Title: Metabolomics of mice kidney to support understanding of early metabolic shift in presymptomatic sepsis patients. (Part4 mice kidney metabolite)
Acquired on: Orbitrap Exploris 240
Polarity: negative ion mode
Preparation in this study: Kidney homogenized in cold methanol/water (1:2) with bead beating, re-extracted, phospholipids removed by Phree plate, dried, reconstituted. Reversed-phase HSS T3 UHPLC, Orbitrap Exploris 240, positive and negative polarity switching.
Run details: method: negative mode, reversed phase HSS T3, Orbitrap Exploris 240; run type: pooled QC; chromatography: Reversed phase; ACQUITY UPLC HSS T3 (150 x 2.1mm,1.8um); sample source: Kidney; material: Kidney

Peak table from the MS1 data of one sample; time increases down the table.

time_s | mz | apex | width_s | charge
537 | 519.996 | 6.3e4 | 3 | -
537 | 316.801 | 5.8e4 | 8 | -
538 | 223.900 | 8.5e4 | 12 | -
538 | 219.951 | 6.7e4 | 10 | -
538 | 593.074 | 6.5e4 | 6 | -
539 | 133.907 | 1.2e5 | 15 | -
541 | 195.874 | 6.1e4 | 55 | -
543 | 223.901 | 8.4e4 | 14 | -
543 | 408.101 | 1.7e5 | 3 | -
543 | 418.130 | 1.5e5 | 3 | -
543 | 398.072 | 1.4e5 | 3 | -
543 | 400.069 | 8.5e4 | 3 | -
543 | 421.187 | 8.3e4 | 3 | -
544 | 128.878 | 1.2e5 | 70 | -
545 | 393.249 | 4.5e5 | 5 | 1
545 | 459.138 | 2.5e5 | 4 | 1
545 | 495.115 | 2.3e5 | 5 | 1
545 | 514.148 | 1.4e5 | 4 | -
545 | 482.138 | 1.2e5 | 5 | -
545 | 434.137 | 7.1e4 | 3 | -
545 | 550.125 | 7.1e4 | 4 | -
545 | 383.220 | 6.4e4 | 5 | -
545 | 738.022 | 6.0e4 | 4 | -
546 | 101.934 | 3.4e5 | 54 | -
549 | 443.332 | 3.6e5 | 4 | 1
549 | 542.249 | 1.9e5 | 4 | 1
549 | 532.220 | 1.9e5 | 4 | -
549 | 522.192 | 8.0e4 | 4 | -
549 | 534.217 | 6.6e4 | 3 | -
550 | 489.214 | 1.8e5 | 3 | 1
550 | 557.202 | 1.4e5 | 3 | -
551 | 506.204 | 1.1e5 | 3 | -
551 | 567.157 | 5.9e4 | 3 | -
551 | 133.907 | 1.2e5 | 12 | -
553 | 353.849 | 5.7e4 | 16 | -
553 | 462.878 | 7.9e4 | 51 | -
554 | 223.902 | 1.0e5 | 10 | -
555 | 520.162 | 9.6e4 | 5 | -
556 | 398.072 | 4.4e5 | 5 | 1
556 | 408.101 | 2.9e5 | 4 | 1
556 | 421.078 | 1.4e5 | 4 | -
556 | 430.130 | 8.3e4 | 3 | -
556 | 510.132 | 7.6e4 | 6 | -
556 | 480.103 | 7.6e4 | 4 | -
557 | 709.991 | 1.5e5 | 4 | -
557 | 373.204 | 1.1e5 | 4 | -
557 | 418.129 | 9.1e4 | 3 | -
557 | 699.961 | 8.3e4 | 3 | -
559 | 250.145 | 7.6e4 | 3 | -
559 | 371.291 | 6.4e4 | 3 | -
560 | 485.279 | 4.5e5 | 4 | 1
562 | 554.719 | 6.4e4 | 41 | -
562 | 172.868 | 1.1e5 | 179 | -
562 | 219.951 | 1.0e5 | 32 | -
564 | 529.305 | 2.9e5 | 4 | 1
564 | 361.167 | 7.7e4 | 4 | -
564 | 378.157 | 6.0e4 | 3 | -
565 | 410.162 | 8.8e4 | 8 | -
565 | 675.078 | 7.9e4 | 8 | -
566 | 482.166 | 3.9e5 | 9 | 1
566 | 101.934 | 3.7e5 | 39 | -
566 | 393.172 | 2.9e5 | 7 | 1
566 | 492.195 | 2.9e5 | 9 | 1
566 | 505.173 | 1.3e5 | 9 | -
566 | 502.224 | 1.3e5 | 10 | 1
566 | 461.159 | 1.3e5 | 7 | -
566 | 223.902 | 1.0e5 | 14 | -
566 | 471.115 | 1.0e5 | 7 | -
566 | 515.201 | 7.5e4 | 6 | -
566 | 607.089 | 6.6e4 | 5 | -
566 | 518.143 | 6.2e4 | 7 | -
566 | 539.102 | 9.0e4 | 6 | -
566 | 201.867 | 6.5e4 | 9 | -
566 | 520.140 | 6.1e4 | 8 | -
566 | 507.170 | 5.7e4 | 9 | -
568 | 794.085 | 7.0e4 | 9 | -
568 | 564.197 | 5.8e4 | 12 | -
569 | 573.332 | 2.0e5 | 4 | 1
572 | 617.358 | 1.3e5 | 4 | 1
572 | 223.901 | 1.0e5 | 5 | -
572 | 153.900 | 9.7e4 | 76 | -
572 | 187.861 | 6.8e4 | 57 | -
574 | 661.384 | 7.5e4 | 3 | -
577 | 705.411 | 6.1e4 | 3 | -
584 | 102.934 | 9.3e4 | 96 | -
584 | 676.797 | 5.8e4 | 61 | -
587 | 312.836 | 1.0e5 | 3 | -
589 | 223.902 | 1.0e5 | 20 | -
597 | 98.939 | 4.2e5 | 3 | -
597 | 134.895 | 3.6e5 | 3 | -
597 | 529.802 | 3.0e5 | 3 | -
597 | 183.856 | 2.7e5 | 3 | -
597 | 199.851 | 2.5e5 | 4 | -
597 | 338.874 | 2.4e5 | 3 | -
597 | 102.932 | 2.3e5 | 3 | -
597 | 312.836 | 2.2e5 | 3 | -
597 | 235.827 | 2.0e5 | 4 | -
597 | 132.923 | 1.5e5 | 5 | -
597 | 201.867 | 1.4e5 | 7 | -
597 | 219.951 | 1.3e5 | 28 | -
597 | 259.872 | 1.3e5 | 3 | -
597 | 225.799 | 1.2e5 | 6 | -
597 | 142.929 | 1.2e5 | 5 | -
597 | 515.823 | 1.0e5 | 3 | -
597 | 406.862 | 9.9e4 | 6 | -
597 | 223.901 | 9.7e4 | 5 | -
597 | 227.796 | 9.5e4 | 5 | -
597 | 527.808 | 7.5e4 | 7 | -
597 | 222.841 | 7.2e4 | 11 | -
597 | 350.858 | 6.8e4 | 7 | -
597 | 262.858 | 6.7e4 | 5 | -
597 | 86.947 | 6.6e4 | 47 | -
597 | 158.939 | 6.4e4 | 22 | -
597 | 114.949 | 5.8e4 | 11 | -
598 | 612.331 | 1.5e5 | 5 | 1
599 | 606.039 | 4.3e5 | 4 | 1
599 | 596.010 | 2.1e5 | 4 | 1
599 | 619.016 | 5.9e4 | 3 | -
600 | 407.187 | 1.5e5 | 7 | 1
601 | 475.175 | 5.7e4 | 6 | -
601 | 588.331 | 1.3e5 | 4 | -
602 | 564.331 | 2.8e5 | 3 | 1
603 | 328.099 | 4.2e5 | 4 | 1
603 | 341.076 | 1.5e5 | 4 | -
603 | 500.278 | 8.4e4 | 4 | -
603 | 318.070 | 7.8e4 | 4 | -
603 | 390.098 | 5.7e4 | 3 | -
604 | 312.851 | 7.1e4 | 51 | -
607 | 197.924 | 6.4e4 | 13 | -
608 | 219.951 | 9.3e4 | 7 | -
610 | 223.901 | 1.0e5 | 14 | -
614 | 381.232 | 3.2e5 | 4 | 1
617 | 476.831 | 5.8e4 | 198 | -
618 | 219.951 | 1.1e5 | 20 | -
619 | 316.801 | 5.8e4 | 45 | -
622 | 200.859 | 3.3e5 | 3 | -
622 | 201.867 | 1.1e5 | 3 | -
622 | 292.869 | 5.7e4 | 248 | -
626 | 425.258 | 1.6e5 | 5 | 1
626 | 235.827 | 1.1e5 | 4 | -
626 | 199.851 | 8.1e4 | 5 | -
626 | 120.908 | 6.7e4 | 13 | -
628 | 200.859 | 4.1e5 | 4 | -
628 | 102.932 | 1.1e5 | 4 | -
628 | 132.923 | 1.1e5 | 4 | -
628 | 223.900 | 8.8e4 | 5 | -
630 | 223.901 | 1.1e5 | 26 | -
630 | 175.961 | 5.9e4 | 15 | -
631 | 219.951 | 1.1e5 | 9 | -
635 | 469.284 | 1.1e5 | 5 | -
636 | 212.911 | 3.7e5 | 3 | -
636 | 183.856 | 2.5e5 | 3 | -
636 | 199.851 | 2.0e5 | 3 | -
636 | 312.836 | 1.8e5 | 3 | -
636 | 338.874 | 1.7e5 | 3 | -
636 | 235.827 | 1.3e5 | 3 | -
636 | 350.858 | 8.1e4 | 3 | -
636 | 500.785 | 6.3e4 | 7 | -
636 | 262.858 | 6.0e4 | 9 | -
640 | 219.951 | 9.7e4 | 8 | -
641 | 200.859 | 3.5e5 | 3 | -
641 | 223.902 | 1.3e5 | 11 | -
641 | 227.796 | 6.5e4 | 5 | -
642 | 513.311 | 7.6e4 | 4 | -
647 | 321.211 | 7.3e4 | 5 | -
648 | 219.951 | 9.0e4 | 6 | -
648 | 462.878 | 6.9e4 | 29 | -
651 | 223.901 | 1.1e5 | 3 | -
651 | 183.856 | 2.8e5 | 3 | -
651 | 312.836 | 2.5e5 | 3 | -
651 | 235.827 | 2.1e5 | 3 | -
651 | 199.851 | 2.1e5 | 3 | -
651 | 201.867 | 2.0e5 | 3 | -
651 | 338.874 | 1.9e5 | 3 | -
651 | 225.798 | 1.4e5 | 3 | -
651 | 259.872 | 1.3e5 | 3 | -
651 | 219.951 | 1.2e5 | 32 | -
651 | 297.864 | 1.2e5 | 3 | -
651 | 229.862 | 1.0e5 | 3 | -
651 | 227.795 | 1.0e5 | 5 | -
651 | 350.858 | 9.1e4 | 5 | -
651 | 197.924 | 6.7e4 | 20 | -
651 | 561.865 | 6.1e4 | 5 | -
651 | 262.858 | 5.8e4 | 6 | -
655 | 223.902 | 9.2e4 | 4 | -
655 | 462.878 | 7.1e4 | 18 | -
659 | 223.901 | 1.0e5 | 5 | -
664 | 145.941 | 8.6e4 | 59 | -
665 | 223.901 | 1.2e5 | 13 | -
665 | 462.805 | 7.0e4 | 51 | -
682 | 312.836 | 1.2e5 | 3 | -
682 | 284.878 | 6.6e4 | 24 | -
687 | 190.934 | 6.2e4 | 101 | -
689 | 223.902 | 1.2e5 | 28 | -
699 | 219.951 | 1.1e5 | 21 | -
701 | 200.859 | 1.6e5 | 6 | -
701 | 197.924 | 7.0e4 | 7 | -
705 | 680.058 | 1.4e5 | 5 | 1
705 | 670.029 | 7.3e4 | 5 | 1
706 | 462.878 | 6.9e4 | 20 | -
